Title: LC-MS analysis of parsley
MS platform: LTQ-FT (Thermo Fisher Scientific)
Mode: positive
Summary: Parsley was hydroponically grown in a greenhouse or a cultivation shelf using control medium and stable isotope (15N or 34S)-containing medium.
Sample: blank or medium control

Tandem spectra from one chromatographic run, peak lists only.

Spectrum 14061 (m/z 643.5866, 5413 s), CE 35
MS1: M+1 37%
625.7552; 999
583.0671; 550
555.4108; 624
542.9517; 438
541.3668; 388
482.9840; 495
465.2083; 533
453.3439; 522
267.1957; 560
261.2060; 367

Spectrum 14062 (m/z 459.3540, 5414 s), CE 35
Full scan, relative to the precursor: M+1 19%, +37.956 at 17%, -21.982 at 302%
442.2502; 366
441.2541; 999
428.5253; 277
403.2422; 341
385.0973; 321
371.3810; 333
329.1176; 352
327.1526; 259
311.2876; 278
269.0319; 400

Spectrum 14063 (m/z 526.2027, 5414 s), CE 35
509.3318; 999
508.5400; 912
507.3173; 543
490.5642; 707
480.4364; 333
479.2933; 443
468.2585; 305
466.5610; 341
324.0497; 395
255.0839; 314

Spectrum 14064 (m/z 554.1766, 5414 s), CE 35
537.3481; 308
536.3477; 277
535.3863; 999
517.8607; 322
508.4667; 310
507.2084; 273
493.3293; 495
491.4277; 392
479.2059; 277
365.3444; 316

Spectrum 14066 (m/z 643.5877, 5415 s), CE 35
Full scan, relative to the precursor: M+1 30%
625.9249; 383
625.2291; 999
607.6128; 337
597.3632; 318
585.6972; 486
583.3168; 377
448.9035; 331
437.3357; 332
381.4588; 361
307.3038; 731

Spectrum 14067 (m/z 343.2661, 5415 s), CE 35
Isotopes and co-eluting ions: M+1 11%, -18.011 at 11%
325.2196; 999
307.2465; 48
122.9223; 38

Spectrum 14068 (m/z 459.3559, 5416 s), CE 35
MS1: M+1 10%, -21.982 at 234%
441.3527; 732
413.3066; 493
401.4288; 578
399.1911; 440
385.3290; 585
329.2333; 999
311.1201; 539
290.1736; 628
269.2614; 563
197.0185; 542

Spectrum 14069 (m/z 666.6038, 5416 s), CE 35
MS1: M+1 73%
649.4664; 284
648.5170; 999
610.6172; 206
609.9727; 362
606.7261; 191
591.6984; 194
433.4520; 192
424.2043; 204
378.1976; 205
320.2635; 341

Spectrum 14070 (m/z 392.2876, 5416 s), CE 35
374.4060; 689
360.2550; 174
357.0146; 283
355.9603; 176
345.8633; 148
334.2543; 310
261.7915; 181
160.9460; 148
149.9544; 551
148.9132; 999

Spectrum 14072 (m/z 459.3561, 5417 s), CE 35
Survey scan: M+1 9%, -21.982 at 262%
441.9339; 513
441.3318; 841
385.1972; 495
329.1551; 999
327.1967; 562
311.0471; 612
269.1683; 679
237.1970; 340
197.0628; 502
133.1094; 333

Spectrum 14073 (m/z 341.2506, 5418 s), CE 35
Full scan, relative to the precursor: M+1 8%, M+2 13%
323.1734; 999
305.1891; 45
143.0367; 30

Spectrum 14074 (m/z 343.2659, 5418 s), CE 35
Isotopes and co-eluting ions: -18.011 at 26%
325.2223; 999
307.3543; 94
301.2697; 30

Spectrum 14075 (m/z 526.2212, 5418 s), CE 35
509.3057; 395
508.3405; 453
507.2839; 476
490.3218; 999
477.3861; 190
466.4671; 168
465.3776; 270
412.5009; 190
351.3508; 168
296.1830; 171

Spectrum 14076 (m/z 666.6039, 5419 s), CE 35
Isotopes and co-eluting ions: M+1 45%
648.5481; 999
608.7055; 293
592.6990; 223
576.2278; 135
568.5620; 145
508.3657; 151
449.4907; 231
392.3946; 126
379.2534; 159
293.3590; 193

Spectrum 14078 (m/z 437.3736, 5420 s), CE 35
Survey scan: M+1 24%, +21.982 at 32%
421.3669; 521
420.3153; 999
404.3879; 51
403.4216; 824
402.4952; 100
386.3206; 111
385.4087; 203
368.3418; 64

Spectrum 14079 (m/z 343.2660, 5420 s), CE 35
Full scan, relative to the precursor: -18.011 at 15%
325.2213; 999
324.3113; 51
307.2397; 77
301.1961; 78
109.0301; 46

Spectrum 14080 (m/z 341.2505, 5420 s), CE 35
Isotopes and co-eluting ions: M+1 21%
323.2714; 999
305.2194; 59
173.0763; 34

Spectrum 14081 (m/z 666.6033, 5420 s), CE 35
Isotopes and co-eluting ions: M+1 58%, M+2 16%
648.3891; 999
635.6671; 324
609.1115; 234
606.5481; 204
576.2986; 302
554.2964; 330
522.2524; 202
477.3280; 185
392.7485; 254
324.0159; 187

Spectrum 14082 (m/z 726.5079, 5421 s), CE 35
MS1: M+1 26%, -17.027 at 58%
709.4872; 642
708.1948; 999
695.3567; 470
685.7707; 214
661.3289; 175
597.5485; 767
550.4910; 286
481.7490; 172
434.5002; 192
266.0530; 212

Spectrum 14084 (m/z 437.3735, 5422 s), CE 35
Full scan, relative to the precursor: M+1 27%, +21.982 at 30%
421.4198; 516
420.4072; 999
419.5112; 225
403.3515; 804
402.3190; 117
386.3251; 98
385.1740; 215
368.3039; 40

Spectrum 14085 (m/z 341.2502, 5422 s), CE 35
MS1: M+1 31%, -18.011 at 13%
323.2003; 999
305.2385; 34

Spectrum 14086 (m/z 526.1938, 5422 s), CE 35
508.3668; 231
507.4893; 80
490.3689; 999
468.2541; 156
466.3575; 101
437.5143; 99
403.4741; 101
377.4379; 99
338.9257; 70
309.2714; 83

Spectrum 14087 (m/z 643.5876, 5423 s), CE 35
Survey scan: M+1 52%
627.1476; 642
626.4401; 999
608.9506; 569
594.8351; 306
590.7655; 242
557.4575; 315
553.4587; 246
441.3146; 244
373.2266; 258
287.3524; 302

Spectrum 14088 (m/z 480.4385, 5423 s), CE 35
463.3987; 443
462.2491; 999
445.0631; 240
437.0904; 218
427.1003; 195
423.4123; 262
406.3095; 282
322.3049; 218
280.2027; 195
270.2911; 232

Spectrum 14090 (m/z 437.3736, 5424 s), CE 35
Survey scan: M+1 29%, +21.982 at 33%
421.2958; 626
420.4062; 999
404.4336; 32
403.3583; 793
386.4440; 112
385.4091; 295
384.3975; 39
368.4356; 53

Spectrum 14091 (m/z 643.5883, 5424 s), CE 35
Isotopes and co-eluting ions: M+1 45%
627.2103; 341
626.2196; 640
609.1862; 999
570.5677; 349
526.5165; 551
502.7309; 715
459.4660; 540
445.3255; 289
401.3934; 381
341.1719; 381

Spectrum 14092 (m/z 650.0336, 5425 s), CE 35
632.1229; 546
631.3525; 993
617.4910; 531
591.4877; 512
589.3785; 999
575.5790; 436
561.6166; 413
535.4547; 429
519.3376; 377
395.1791; 500

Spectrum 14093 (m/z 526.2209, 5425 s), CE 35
509.1447; 369
508.2561; 531
507.4680; 152
491.1970; 134
490.4251; 999
468.3938; 90
466.3856; 162
465.4464; 77
397.7879; 105
280.2307; 79

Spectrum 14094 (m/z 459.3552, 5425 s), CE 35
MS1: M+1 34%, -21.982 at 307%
443.1379; 999
442.5261; 574
424.9533; 778
414.1573; 231
411.2885; 628
404.1973; 334
397.3202; 541
344.2551; 200
239.2102; 207
195.0945; 230

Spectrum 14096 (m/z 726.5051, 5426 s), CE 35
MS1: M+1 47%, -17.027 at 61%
717.0534; 270
709.1089; 715
708.2635; 447
690.7130; 378
631.3849; 333
597.6436; 999
538.4891; 285
536.5188; 388
279.3108; 257
219.0573; 431

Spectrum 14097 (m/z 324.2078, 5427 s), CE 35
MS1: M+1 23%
268.2286; 999

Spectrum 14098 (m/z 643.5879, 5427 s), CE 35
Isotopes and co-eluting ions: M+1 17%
627.3271; 999
626.4868; 889
612.6186; 484
609.3190; 544
608.5159; 646
602.8661; 449
587.2654; 652
586.3824; 299
577.0714; 551
336.3474; 381

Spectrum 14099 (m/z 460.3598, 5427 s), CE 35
443.2328; 999
442.1083; 747
432.4273; 169
425.0567; 240
410.9473; 486
400.2199; 186
392.8606; 303
385.1350; 466
333.3373; 284
235.0517; 190

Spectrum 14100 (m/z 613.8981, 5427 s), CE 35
595.3814; 999
583.4300; 466
555.4719; 445
553.1578; 384
541.5453; 619
467.3575; 509
425.3043; 485
374.9471; 357
367.2936; 543
351.2872; 589

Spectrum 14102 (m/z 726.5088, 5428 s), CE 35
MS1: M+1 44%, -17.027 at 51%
709.3104; 245
708.5555; 129
695.3600; 121
690.9474; 120
684.9626; 138
666.4446; 155
638.3548; 179
597.5086; 999
441.1686; 157
421.4838; 134

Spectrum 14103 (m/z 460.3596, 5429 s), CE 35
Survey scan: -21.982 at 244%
443.0126; 999
442.2627; 950
432.5012; 391
424.3216; 574
397.0594; 352
386.3091; 379
368.1409; 368
346.8499; 321
256.9848; 527
254.2596; 343

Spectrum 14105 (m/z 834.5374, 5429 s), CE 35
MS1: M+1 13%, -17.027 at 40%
817.2132; 636
799.5224; 384
591.2800; 999
573.4733; 799
561.3337; 246
539.3940; 220
465.2255; 167
335.2105; 496
313.3445; 472
281.1274; 207

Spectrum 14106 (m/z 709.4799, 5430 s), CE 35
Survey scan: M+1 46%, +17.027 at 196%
691.1821; 110
649.5080; 63
607.1559; 34
597.4717; 999
591.4774; 31
577.1138; 58
537.5526; 31
463.3313; 31
423.2346; 31

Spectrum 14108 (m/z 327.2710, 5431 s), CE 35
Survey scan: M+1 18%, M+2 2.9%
311.1355; 999
297.1254; 62
255.1429; 101
252.9098; 156
251.0479; 95
228.9890; 51
209.0265; 39
174.9926; 50
137.0428; 35
125.0217; 39

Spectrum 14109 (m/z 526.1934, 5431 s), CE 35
508.9558; 484
507.8788; 448
490.5076; 999
468.3561; 408
465.4429; 187
463.3039; 159
438.2346; 161
435.7273; 251
354.3292; 230
296.7328; 211

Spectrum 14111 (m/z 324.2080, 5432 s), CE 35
268.1217; 999

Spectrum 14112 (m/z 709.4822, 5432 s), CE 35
691.3306; 69
664.4774; 30
663.4739; 58
649.1352; 46
597.5449; 999
591.6216; 45
579.5671; 60
511.3433; 30
309.2490; 30

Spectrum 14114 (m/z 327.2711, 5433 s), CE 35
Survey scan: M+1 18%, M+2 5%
312.1263; 67
311.1840; 999
293.0267; 71
283.0720; 61
255.0826; 133
252.9785; 236
250.9880; 114
250.2997; 74
197.1059; 84
174.9102; 61

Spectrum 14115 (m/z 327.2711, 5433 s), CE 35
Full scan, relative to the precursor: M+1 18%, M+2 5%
311.0374; 54
310.1321; 999
297.1690; 38
292.2799; 50
282.2115; 43
250.3084; 67
214.0795; 34
143.0954; 30

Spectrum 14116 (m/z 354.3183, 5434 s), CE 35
336.3120; 644
331.0014; 473
313.1832; 999
295.1805; 65

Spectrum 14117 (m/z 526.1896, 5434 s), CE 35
508.1830; 737
491.2569; 268
490.3251; 999
477.3190; 269
467.1546; 241
465.2770; 256
410.3336; 235
369.1214; 223
352.9324; 222
321.2281; 185

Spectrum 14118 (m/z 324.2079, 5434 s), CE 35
268.1250; 999
212.0937; 34

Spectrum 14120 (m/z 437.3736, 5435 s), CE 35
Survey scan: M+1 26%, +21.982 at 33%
420.3396; 524
419.4214; 999
402.4011; 856
385.4182; 107
384.3791; 198
367.4101; 54

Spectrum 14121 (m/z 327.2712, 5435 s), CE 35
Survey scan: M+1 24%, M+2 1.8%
311.1692; 999
297.3543; 54
255.1382; 182
252.9437; 199
251.0316; 122
249.2471; 41
229.0254; 45
197.0554; 66
137.0081; 63
122.9296; 47

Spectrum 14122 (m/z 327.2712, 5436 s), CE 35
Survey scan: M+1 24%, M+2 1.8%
311.0065; 38
310.1953; 999
297.1320; 40
292.2940; 43
282.3061; 34
250.2344; 74
249.1058; 33
228.1857; 49
143.9977; 35

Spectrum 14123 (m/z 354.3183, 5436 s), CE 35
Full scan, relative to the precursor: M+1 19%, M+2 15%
337.3646; 31
336.3201; 842
331.0520; 546
313.3102; 999
295.3124; 64

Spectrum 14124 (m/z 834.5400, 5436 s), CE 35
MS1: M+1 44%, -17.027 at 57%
817.2856; 999
799.1717; 169
781.6700; 119
674.4293; 113
591.4279; 512
573.4337; 921
561.2412; 181
539.2685; 294
335.2799; 258
313.3218; 308

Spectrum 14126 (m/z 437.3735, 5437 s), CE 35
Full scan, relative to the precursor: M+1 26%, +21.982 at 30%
420.3468; 589
419.3971; 999
403.4542; 48
402.3655; 872
385.3346; 125
384.2936; 212
367.2744; 62

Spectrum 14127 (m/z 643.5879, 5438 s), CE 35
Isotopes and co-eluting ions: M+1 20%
625.4134; 999
585.2281; 373
579.3582; 196
555.5145; 315
527.2794; 331
513.2109; 208
442.2589; 225
433.3726; 209
423.2504; 360
279.1142; 207

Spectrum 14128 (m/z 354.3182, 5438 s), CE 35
336.2816; 488
331.2435; 308
313.2726; 999
295.1418; 63

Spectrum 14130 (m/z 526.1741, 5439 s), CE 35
508.0843; 527
507.1871; 401
495.2195; 267
490.3361; 999
479.7747; 397
467.3312; 268
465.1314; 511
463.2134; 261
393.3185; 382
337.2371; 404

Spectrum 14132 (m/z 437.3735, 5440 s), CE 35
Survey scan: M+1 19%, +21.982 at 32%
420.3508; 534
419.4059; 999
403.4699; 34
402.3966; 776
385.3990; 113
384.3716; 201
367.3919; 59

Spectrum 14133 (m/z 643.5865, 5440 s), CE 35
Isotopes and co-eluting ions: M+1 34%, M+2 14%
625.4899; 999
608.3057; 312
555.3456; 483
527.0958; 374
515.3547; 303
482.8565; 351
451.4628; 281
365.3633; 294
325.2293; 545
275.2839; 300

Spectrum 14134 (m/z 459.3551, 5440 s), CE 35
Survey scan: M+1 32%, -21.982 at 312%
449.9507; 448
442.1526; 348
441.3451; 999
413.4513; 324
403.2289; 538
371.1007; 310
329.1111; 583
313.3159; 434
254.9310; 468
197.1096; 444

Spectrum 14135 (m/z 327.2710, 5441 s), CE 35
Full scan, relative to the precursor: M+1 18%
311.1390; 38
310.1757; 999
300.1546; 31
297.1534; 59
292.2672; 55
250.2725; 56
228.1788; 34
214.1958; 46
129.0451; 37

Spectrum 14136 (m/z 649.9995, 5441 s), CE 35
632.4162; 999
631.3503; 861
593.0624; 221
589.5923; 271
575.7753; 385
532.3163; 272
489.5589; 267
463.3841; 233
462.2515; 261
309.2410; 210

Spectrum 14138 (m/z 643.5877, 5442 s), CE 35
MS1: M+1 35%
625.3113; 999
598.5865; 273
455.1478; 264
453.0204; 288
416.4422; 277
413.4583; 269
399.0851; 239
380.3826; 258
309.0503; 840
293.2780; 293

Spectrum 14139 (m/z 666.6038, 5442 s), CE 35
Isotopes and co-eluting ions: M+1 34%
649.4200; 175
648.4620; 999
631.3956; 287
630.6774; 183
622.9191; 117
606.7821; 140
534.5342; 107
450.4252; 133
335.1289; 168
308.3527; 107

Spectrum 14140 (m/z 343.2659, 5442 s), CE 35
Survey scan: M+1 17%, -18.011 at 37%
325.2092; 999
255.2542; 44
249.2840; 33
175.0819; 32
122.9371; 31

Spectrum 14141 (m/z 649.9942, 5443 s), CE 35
632.5523; 345
631.2777; 999
605.8161; 226
603.8732; 179
589.4907; 538
547.5021; 245
521.4766; 159
403.3452; 234
393.2381; 181
308.3069; 164

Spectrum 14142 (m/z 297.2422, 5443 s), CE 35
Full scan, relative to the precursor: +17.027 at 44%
281.1328; 101
280.0219; 71
279.1628; 999
261.2131; 100
250.7641; 51
239.1463; 125
233.2268; 31

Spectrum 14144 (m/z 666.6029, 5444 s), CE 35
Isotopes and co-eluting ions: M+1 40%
649.6121; 333
648.3967; 999
630.5605; 379
625.5058; 172
619.5092; 390
610.3211; 446
508.1202; 243
489.2880; 180
476.1381; 186
433.2005; 195

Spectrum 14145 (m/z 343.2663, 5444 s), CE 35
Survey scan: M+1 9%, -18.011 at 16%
325.2423; 999
307.1788; 69
301.2047; 31
255.1465; 31

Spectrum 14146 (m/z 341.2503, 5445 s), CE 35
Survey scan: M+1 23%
323.2278; 999
305.2667; 46
281.1266; 34
247.2279; 31
209.1242; 34
183.0501; 32
173.0171; 36
142.9852; 32

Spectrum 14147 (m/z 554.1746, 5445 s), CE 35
536.3330; 832
535.2970; 999
495.3695; 390
493.4296; 810
491.5294; 410
479.3894; 885
477.4946; 323
393.4058; 616
327.2287; 427
321.0455; 526

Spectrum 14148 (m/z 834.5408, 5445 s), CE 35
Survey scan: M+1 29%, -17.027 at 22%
817.0303; 999
799.2952; 203
763.5027; 93
591.2862; 535
573.4427; 660
561.1426; 184
535.6654; 95
353.4068; 96
335.3694; 333
313.2487; 269

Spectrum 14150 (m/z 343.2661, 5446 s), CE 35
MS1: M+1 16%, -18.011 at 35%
325.2145; 999
307.2839; 44

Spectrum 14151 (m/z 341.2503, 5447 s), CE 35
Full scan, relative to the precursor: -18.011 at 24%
323.2073; 999
305.2493; 72
295.1616; 38
247.2684; 39
209.0298; 46
183.1781; 32
173.0766; 45
169.0167; 36
142.9110; 33
135.0700; 37

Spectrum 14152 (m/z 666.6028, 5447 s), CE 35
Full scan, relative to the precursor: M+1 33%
649.2744; 659
648.2761; 999
634.1890; 237
620.4827; 281
613.3041; 434
610.2120; 349
606.2532; 735
592.3537; 333
395.0372; 315
321.9693; 219

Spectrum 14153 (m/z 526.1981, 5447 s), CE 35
508.9703; 999
508.1400; 722
507.1673; 437
489.9625; 655
480.1426; 548
467.4832; 422
466.2883; 412
448.4358; 456
327.1844; 701
280.1973; 473

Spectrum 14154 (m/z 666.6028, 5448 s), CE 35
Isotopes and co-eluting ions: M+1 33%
649.9191; 648
649.2033; 999
607.3751; 772
593.3328; 412
579.4475; 386
535.1354; 385
521.2806; 440
377.3857; 648
311.3784; 392
267.1781; 378

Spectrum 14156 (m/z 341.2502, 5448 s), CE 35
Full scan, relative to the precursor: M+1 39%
323.2022; 999
313.1809; 31
305.3695; 50
247.2525; 48
209.1518; 35
187.0281; 36
183.0852; 41
173.1142; 39

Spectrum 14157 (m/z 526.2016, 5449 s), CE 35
509.9338; 347
508.8223; 999
477.5431; 305
467.4124; 350
465.4290; 237
453.4116; 324
424.4507; 357
422.4022; 263
351.1293; 418
298.1132; 253

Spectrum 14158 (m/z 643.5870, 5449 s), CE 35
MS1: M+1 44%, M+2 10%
627.5104; 991
626.3604; 775
609.2620; 999
600.9697; 332
595.2601; 559
591.1082; 320
583.8127; 314
403.4748; 419
250.9241; 393
205.0363; 673

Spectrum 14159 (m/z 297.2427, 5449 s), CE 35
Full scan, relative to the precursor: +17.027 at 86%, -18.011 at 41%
281.2722; 57
279.1551; 999
261.2038; 90
255.0604; 31
251.1635; 44
243.2968; 38
239.1969; 93
237.2733; 38
233.1327; 46
223.1221; 31

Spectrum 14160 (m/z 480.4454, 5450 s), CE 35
471.7999; 292
463.2796; 999
462.3318; 953
434.5319; 402
423.4835; 619
422.4818; 671
420.3791; 455
390.2622; 379
380.1873; 509
373.8796; 301

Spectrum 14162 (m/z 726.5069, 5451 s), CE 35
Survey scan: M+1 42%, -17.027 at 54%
708.7817; 490
695.3410; 181
691.5140; 154
679.9800; 143
677.6563; 178
666.7022; 144
597.3182; 999
479.2005; 97
369.2095; 195
212.1502; 87

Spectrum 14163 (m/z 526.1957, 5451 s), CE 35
509.2527; 435
508.4315; 999
507.7833; 269
507.1285; 303
496.4662; 199
490.3729; 250
480.2655; 232
466.2683; 387
463.3032; 216
327.2327; 188

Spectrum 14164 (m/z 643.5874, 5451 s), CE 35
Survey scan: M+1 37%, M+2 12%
627.3617; 999
626.5985; 502
581.6490; 242
548.9750; 283
532.2861; 175
517.3542; 178
399.1819; 241
323.0215; 178
265.2849; 184
194.1469; 196

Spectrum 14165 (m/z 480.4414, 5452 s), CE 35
462.9948; 486
462.1004; 999
434.2509; 150
423.4494; 138
393.3603; 119
351.1333; 147
350.2894; 125
335.2619; 122
235.0629; 117
199.1377; 109

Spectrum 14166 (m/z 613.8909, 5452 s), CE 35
596.3057; 367
595.2818; 999
577.5673; 307
556.5228; 183
554.4524; 260
525.3384; 207
481.4023; 207
467.3987; 198
368.6714; 327
355.3504; 222

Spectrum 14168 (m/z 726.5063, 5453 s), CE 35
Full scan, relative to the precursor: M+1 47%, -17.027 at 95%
709.3564; 233
708.7529; 426
695.4727; 514
691.4085; 192
666.3020; 145
597.3619; 999
596.5602; 308
552.2399; 187
547.2680; 146
383.2159; 166

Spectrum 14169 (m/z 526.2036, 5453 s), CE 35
516.7487; 280
509.2763; 669
508.4517; 999
507.3889; 444
479.8201; 480
477.0311; 425
466.4332; 481
452.0156; 289
391.2839; 454
354.4339; 266

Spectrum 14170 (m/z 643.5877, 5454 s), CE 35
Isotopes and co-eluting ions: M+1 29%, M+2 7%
627.3923; 679
626.6672; 999
625.9720; 834
608.8097; 533
591.3483; 619
413.2742; 507
365.8351; 471
309.3481; 973
237.0100; 401
195.2152; 387

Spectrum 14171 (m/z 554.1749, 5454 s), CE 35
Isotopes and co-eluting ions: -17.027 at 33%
536.1729; 704
535.2741; 999
507.1063; 251
505.1983; 222
493.3260; 252
479.4595; 215
465.2853; 232
422.4423; 208
421.2568; 271
351.3436; 196

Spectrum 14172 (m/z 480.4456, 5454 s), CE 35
463.1502; 296
462.2781; 999
449.3827; 234
434.8046; 247
422.4189; 343
420.2668; 370
392.3672; 279
366.4003; 187
328.8336; 166
184.1696; 271

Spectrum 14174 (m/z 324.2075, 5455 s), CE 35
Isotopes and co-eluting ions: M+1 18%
268.2292; 999

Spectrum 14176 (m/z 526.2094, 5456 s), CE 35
517.4804; 392
509.1786; 452
508.3765; 999
507.2828; 943
495.1442; 390
452.2369; 418
436.5267; 372
393.3445; 565
353.3522; 404
283.1215; 374

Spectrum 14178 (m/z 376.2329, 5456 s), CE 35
359.1713; 470
358.4439; 999
344.7528; 332
341.1034; 170
323.1490; 117
312.8784; 129
303.7270; 138
295.0812; 128
223.2148; 135
150.8811; 114

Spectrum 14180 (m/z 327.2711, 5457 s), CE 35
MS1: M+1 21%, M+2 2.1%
312.2068; 41
311.1852; 999
255.0087; 154
253.0048; 181
250.9726; 221
249.1311; 41
215.2422; 41
182.9168; 58
175.0718; 44
137.0342; 56

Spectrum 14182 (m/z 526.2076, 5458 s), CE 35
509.4084; 561
508.6915; 999
507.4634; 523
490.2613; 385
477.1557; 334
466.4525; 257
438.4395; 220
421.0852; 238
394.0709; 218
177.1914; 224

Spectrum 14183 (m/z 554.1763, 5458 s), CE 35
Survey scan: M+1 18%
536.2822; 816
535.2126; 999
495.3161; 453
493.2979; 357
465.3112; 385
380.8466; 331
313.1428; 270
310.9976; 290
309.0186; 290
295.0071; 551

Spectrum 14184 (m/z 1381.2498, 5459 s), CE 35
1377.7435; 999
968.4065; 987
807.1436; 300
751.6203; 951

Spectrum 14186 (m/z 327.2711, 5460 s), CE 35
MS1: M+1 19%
311.2991; 999
283.1776; 43
255.1174; 153
252.9371; 248
250.9513; 104
183.0642; 55
174.9450; 36
156.8932; 32
145.1504; 32
131.0843; 40

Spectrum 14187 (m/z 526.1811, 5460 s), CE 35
509.2562; 999
508.4678; 906
491.1249; 604
480.1577; 289
477.1380; 289
468.1917; 274
467.4780; 484
465.3699; 260
411.3180; 357
400.4210; 312

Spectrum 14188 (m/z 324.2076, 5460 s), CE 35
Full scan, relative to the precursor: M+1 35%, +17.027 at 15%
268.1177; 999
212.2146; 36

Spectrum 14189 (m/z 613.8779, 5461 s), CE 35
596.0029; 999
595.0519; 381
577.4388; 461
553.3826; 850
541.4610; 352
480.5678; 294
385.0344; 323
309.1685; 370
291.2760; 281
235.0573; 426

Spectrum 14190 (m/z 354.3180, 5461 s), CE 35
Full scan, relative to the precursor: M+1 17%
336.2504; 698
331.1038; 369
313.2192; 999
295.1257; 103
129.0906; 35

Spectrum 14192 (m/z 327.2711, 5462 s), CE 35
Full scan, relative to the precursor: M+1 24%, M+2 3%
311.3104; 999
283.1961; 69
255.1244; 179
252.9687; 339
250.7227; 82
239.0465; 59
229.2003; 70
215.0798; 64
182.9249; 96
174.8042; 88

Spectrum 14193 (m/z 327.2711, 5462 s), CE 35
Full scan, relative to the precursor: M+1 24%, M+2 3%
310.2236; 999
297.0992; 33
292.1979; 52
282.3116; 44
228.1203; 68

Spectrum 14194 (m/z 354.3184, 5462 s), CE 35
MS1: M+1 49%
336.2713; 596
331.1127; 447
313.2048; 999
295.2520; 46

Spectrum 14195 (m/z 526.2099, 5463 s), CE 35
509.2056; 386
508.3756; 999
507.2802; 487
490.9141; 334
480.3179; 217
466.4128; 697
465.1482; 299
464.4799; 376
407.3940; 321
272.2109; 327

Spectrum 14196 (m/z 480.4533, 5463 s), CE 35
463.2458; 158
462.2291; 999
451.1205; 108
434.2359; 289
420.3518; 238
408.8789; 228
336.2377; 98
322.3514; 144
263.1682; 118
253.2553; 115

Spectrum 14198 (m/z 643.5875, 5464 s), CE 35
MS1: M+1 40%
626.4073; 759
625.2214; 999
611.0741; 518
607.8505; 296
585.4246; 413
583.6834; 543
471.3301; 363
425.3265; 336
381.1429; 430
369.3041; 370

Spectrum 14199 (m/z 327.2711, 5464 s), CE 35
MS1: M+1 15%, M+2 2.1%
310.1951; 999
297.0855; 61
282.3041; 44
250.2379; 64
228.0500; 37
214.1618; 50
128.9740; 38
111.0503; 38

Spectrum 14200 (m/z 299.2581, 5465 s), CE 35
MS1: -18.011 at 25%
282.9778; 85
282.1855; 48
281.2067; 999
269.0627; 62
263.1986; 226
253.0489; 142
238.9753; 149
211.0575; 73
185.0510; 63
159.0903; 47

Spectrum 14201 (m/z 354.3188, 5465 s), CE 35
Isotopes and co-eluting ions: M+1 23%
336.2216; 564
331.1916; 339
313.2314; 999
295.2030; 77

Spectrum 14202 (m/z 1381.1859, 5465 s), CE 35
1308.5050; 923
950.8181; 999

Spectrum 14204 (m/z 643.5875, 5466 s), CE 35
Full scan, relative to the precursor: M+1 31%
625.7218; 761
625.1078; 849
618.3293; 939
611.7975; 649
583.2575; 937
543.1341; 582
441.3295; 809
399.3341; 999
397.0774; 704
391.4697; 658

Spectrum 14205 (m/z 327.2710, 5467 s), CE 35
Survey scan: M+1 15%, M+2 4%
311.0988; 55
310.1374; 999
297.1777; 53
292.0937; 31
250.1992; 75
228.0830; 34

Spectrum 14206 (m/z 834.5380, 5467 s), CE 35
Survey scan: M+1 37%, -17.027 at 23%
817.1516; 999
799.4113; 144
591.2532; 304
579.1616; 106
573.6607; 126
561.3477; 75
539.2923; 126
335.2887; 132
317.2191; 64
313.2794; 138

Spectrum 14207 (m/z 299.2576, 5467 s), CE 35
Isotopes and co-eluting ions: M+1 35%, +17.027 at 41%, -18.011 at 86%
283.2368; 46
282.3468; 77
281.2139; 999
271.0459; 44
263.1473; 86
253.1452; 95
241.2197; 33
225.2228; 51
192.8692; 34
184.9322; 31

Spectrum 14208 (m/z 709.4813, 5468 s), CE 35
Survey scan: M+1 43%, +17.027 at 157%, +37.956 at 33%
690.8773; 46
621.3294; 63
597.5999; 999
595.1635; 71
593.5264; 68
503.1800; 47
493.2034; 87
449.5518; 59
413.2549; 45
322.9966; 44
